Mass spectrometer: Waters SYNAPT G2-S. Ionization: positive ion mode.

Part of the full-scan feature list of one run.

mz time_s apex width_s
142.960 613 2.0e2 11
365.207 615 5.3e2 34
301.075 615 5.0e2 19
161.128 615 5.0e2 15
250.175 615 4.0e2 39
94.959 615 2.4e2 17
125.958 615 2.2e2 17
262.110 615 1.7e2 17
133.094 617 5.6e2 15
472.351 617 5.3e2 13
114.084 617 3.2e2 11
143.975 617 3.0e2 44
214.914 617 2.8e2 15
155.065 617 2.7e2 11
199.165 617 2.6e2 26
170.093 617 2.0e2 17
209.150 619 8.8e2 11
281.102 619 6.5e2 13
307.133 619 5.2e2 28
197.124 619 4.8e2 13
133.058 619 4.3e2 21
104.002 619 3.5e2 26
91.048 619 2.8e2 13
151.069 619 1.3e2 19
423.244 622 4.2e2 20
163.071 622 3.6e2 24
267.194 622 3.3e2 32
111.962 622 2.1e2 29
267.156 624 6.2e2 17
231.171 624 4.0e2 17
113.054 624 3.0e2 36
232.887 624 2.0e2 23
419.181 626 9.2e2 8
174.145 626 5.0e2 17
289.178 626 4.9e2 26
277.175 626 4.7e2 30
764.376 626 3.2e2 8
179.059 626 3.2e2 33
284.295 626 2.8e2 24
351.259 628 9.3e2 22
